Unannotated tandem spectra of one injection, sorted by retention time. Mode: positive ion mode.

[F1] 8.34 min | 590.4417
<pre>
87.045,"0.05";
117.092,"0.06";
143.035,"0.05";
157.126,"0.07";
175.135,"0.09";
209.060,"0.08";
233.096,"0.05";
233.181,"0.04";
323.155,"0.04";
379.220,"0.11";
397.237,"0.09";
533.262,"0.06";
587.422,"1.00";
588.428,"0.37"
</pre>

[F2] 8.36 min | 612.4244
<pre>
179.073,"0.01";
180.991,"0.01";
269.140,"0.02";
315.103,"0.02";
331.096,"0.01";
417.250,"0.01";
561.261,"0.01";
563.389,"0.01";
609.345,"0.02";
609.419,"0.03";
609.860,"0.01";
609.917,"0.03";
610.432,"0.02";
612.424,"1.00"
</pre>

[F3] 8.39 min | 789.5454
<pre>
184.079,"0.02";
309.279,"0.02";
310.292,"0.01";
311.291,"0.01";
337.109,"0.03";
365.142,"0.03";
366.148,"0.02";
445.240,"0.01";
475.323,"0.03";
476.331,"0.02";
786.549,"0.01";
786.964,"0.01";
787.538,"0.02";
789.548,"1.00"
</pre>

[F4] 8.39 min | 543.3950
<pre>
223.061,"0.03";
233.083,"0.03";
251.062,"0.05";
337.109,"0.07";
540.405,"0.03";
541.413,"0.13";
543.399,"1.00"
</pre>

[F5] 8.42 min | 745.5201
<pre>
310.286,"0.01";
365.141,"0.02";
742.480,"0.01";
743.465,"0.01";
743.529,"0.01";
743.931,"0.01";
745.521,"1.00"
</pre>

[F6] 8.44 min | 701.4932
<pre>
261.115,"0.01";
310.290,"0.01";
337.109,"0.01";
365.144,"0.02";
698.454,"0.01";
699.465,"0.01";
701.495,"1.00"
</pre>

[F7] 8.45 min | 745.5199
<pre>
309.279,"0.02";
337.111,"0.02";
742.512,"0.02";
743.514,"0.04";
745.518,"1.00"
</pre>

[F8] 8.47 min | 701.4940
<pre>
365.145,"0.03";
698.446,"0.01";
699.489,"0.03";
701.493,"1.00"
</pre>

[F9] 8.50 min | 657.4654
<pre>
337.115,"0.03";
338.115,"0.03";
339.120,"0.02";
611.916,"0.02";
654.463,"0.02";
655.449,"0.03";
657.466,"1.00"
</pre>

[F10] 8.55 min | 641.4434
<pre>
175.137,"0.01";
186.126,"0.01";
305.165,"0.02";
325.204,"0.08";
326.207,"0.01";
337.109,"0.04";
447.308,"0.01";
505.335,"0.01";
621.417,"0.01";
638.436,"0.01";
639.399,"0.01";
639.466,"0.02";
639.922,"0.01";
641.444,"1.00"
</pre>

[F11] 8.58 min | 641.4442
<pre>
117.093,"0.01";
175.137,"0.01";
177.114,"0.01";
305.161,"0.02";
313.204,"0.01";
325.206,"0.04";
326.206,"0.01";
337.109,"0.03";
505.340,"0.01";
638.378,"0.01";
638.438,"0.01";
638.929,"0.01";
639.390,"0.01";
641.445,"1.00"
</pre>

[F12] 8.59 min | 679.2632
<pre>
337.110,"0.43";
338.114,"0.12";
365.142,"1.00";
366.144,"0.20";
677.467,"0.03"
</pre>

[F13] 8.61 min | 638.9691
<pre>
117.092,"0.77";
157.122,"0.19";
325.206,"1.00";
331.217,"0.19";
337.109,"0.95";
338.108,"0.17";
389.251,"0.32";
447.301,"0.24";
505.345,"0.23";
635.442,"0.20";
635.484,"0.22";
637.403,"0.28";
637.461,"0.19"
</pre>

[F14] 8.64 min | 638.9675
<pre>
175.139,"0.17";
305.163,"0.24";
325.202,"1.00";
326.210,"0.29";
337.111,"0.83";
637.421,"0.27"
</pre>

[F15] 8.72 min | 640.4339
<pre>
305.158,"0.03";
325.206,"0.13";
326.203,"0.05";
337.113,"0.13";
365.141,"0.03";
621.434,"0.03";
637.425,"0.07";
638.434,"0.05";
640.437,"1.00"
</pre>

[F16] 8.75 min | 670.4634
<pre>
99.082,"0.02";
117.094,"0.02";
157.108,"0.01";
337.113,"0.01";
365.148,"0.03";
366.147,"0.01";
389.255,"0.01";
447.297,"0.01";
563.384,"0.01";
667.414,"0.03";
667.525,"0.04";
668.415,"0.02";
668.526,"0.02";
670.464,"1.00"
</pre>

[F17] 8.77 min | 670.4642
<pre>
175.135,"0.01";
313.205,"0.01";
325.203,"0.02";
365.142,"0.02";
447.301,"0.02";
505.342,"0.01";
621.416,"0.01";
667.393,"0.02";
667.462,"0.01";
667.526,"0.02";
667.892,"0.01";
668.385,"0.01";
668.523,"0.01";
670.466,"1.00"
</pre>

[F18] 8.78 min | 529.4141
<pre>
527.395,"0.04";
529.415,"1.00"
</pre>

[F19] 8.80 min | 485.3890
<pre>
485.317,"0.05";
485.391,"1.00"
</pre>

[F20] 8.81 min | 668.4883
<pre>
117.093,"0.34";
175.136,"0.47";
233.184,"0.34";
313.211,"0.25";
325.207,"0.32";
365.144,"0.66";
407.211,"0.35";
447.304,"0.54";
505.339,"0.36";
563.384,"0.42";
665.453,"0.38";
665.507,"1.00";
666.432,"0.25";
666.508,"0.36"
</pre>

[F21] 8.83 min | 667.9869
<pre>
117.093,"0.66";
157.108,"0.38";
175.137,"0.41";
313.209,"0.37";
325.205,"0.71";
365.144,"0.86";
389.240,"0.40";
447.300,"0.37";
563.392,"0.34";
664.486,"0.34";
665.394,"0.45";
665.456,"0.40";
665.499,"1.00";
666.454,"0.31"
</pre>

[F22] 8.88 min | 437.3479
<pre>
119.084,"0.01";
121.105,"0.01";
135.120,"0.01";
137.133,"0.01";
147.117,"0.01";
149.095,"0.01";
173.136,"0.02";
177.168,"0.01";
189.163,"0.01";
235.172,"0.02";
287.241,"0.01";
419.337,"0.03";
420.328,"0.01";
437.348,"1.00"
</pre>

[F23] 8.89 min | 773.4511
<pre>
337.110,"0.22";
338.113,"0.05";
459.330,"1.00";
460.333,"0.36";
461.337,"0.07";
770.550,"0.05";
771.475,"0.04";
771.575,"0.03"
</pre>

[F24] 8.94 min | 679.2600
<pre>
117.092,"0.05";
175.138,"0.03";
337.109,"0.49";
338.113,"0.12";
365.141,"1.00";
366.144,"0.22";
367.154,"0.04";
677.452,"0.05"
</pre>

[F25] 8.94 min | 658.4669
<pre>
99.080,"0.07";
115.076,"0.23";
117.090,"0.09";
305.159,"0.15";
306.162,"0.09";
311.187,"0.07";
329.196,"0.07";
337.108,"0.10";
445.285,"0.09";
564.387,"0.07";
655.440,"1.00";
655.942,"0.74";
656.436,"0.24";
656.946,"0.11"
</pre>

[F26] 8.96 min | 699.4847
<pre>
117.093,"0.03";
175.136,"0.02";
331.215,"0.01";
337.113,"0.02";
349.192,"0.01";
384.333,"0.01";
389.253,"0.01";
505.336,"0.01";
563.376,"0.01";
679.466,"0.01";
696.477,"0.01";
697.477,"0.01";
697.970,"0.01";
699.485,"1.00"
</pre>

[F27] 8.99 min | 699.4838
<pre>
117.092,"0.02";
175.137,"0.01";
186.126,"0.01";
331.215,"0.01";
371.246,"0.01";
389.259,"0.01";
447.296,"0.01";
459.325,"0.01";
505.337,"0.01";
563.382,"0.01";
621.433,"0.01";
696.475,"0.01";
697.471,"0.01";
699.485,"1.00"
</pre>

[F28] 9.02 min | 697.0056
<pre>
117.093,"0.62";
157.109,"0.51";
175.137,"0.74";
337.110,"0.58";
389.253,"0.98";
447.300,"0.97";
448.306,"0.47";
505.340,"1.00";
563.381,"0.55";
679.457,"0.45";
680.482,"0.56";
693.481,"0.61";
694.467,"0.60";
695.461,"0.54"
</pre>

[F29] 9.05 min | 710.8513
<pre>
115.076,"0.10";
117.092,"0.07";
157.125,"0.06";
166.127,"0.07";
175.136,"0.07";
186.124,"0.07";
337.110,"0.13";
365.141,"1.00";
366.145,"0.41";
367.145,"0.07";
707.496,"0.24";
708.419,"0.06";
708.505,"0.16";
708.974,"0.12"
</pre>

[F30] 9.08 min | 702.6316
<pre>
365.139,"0.09";
384.331,"0.38";
385.335,"0.12";
401.358,"0.19";
402.364,"0.05";
665.604,"0.12";
666.612,"0.06";
698.981,"0.17";
699.485,"1.00";
699.987,"0.74";
700.488,"0.38";
700.990,"0.11"
</pre>

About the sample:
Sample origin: Homo sapiens
Acquired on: maXis
Preparation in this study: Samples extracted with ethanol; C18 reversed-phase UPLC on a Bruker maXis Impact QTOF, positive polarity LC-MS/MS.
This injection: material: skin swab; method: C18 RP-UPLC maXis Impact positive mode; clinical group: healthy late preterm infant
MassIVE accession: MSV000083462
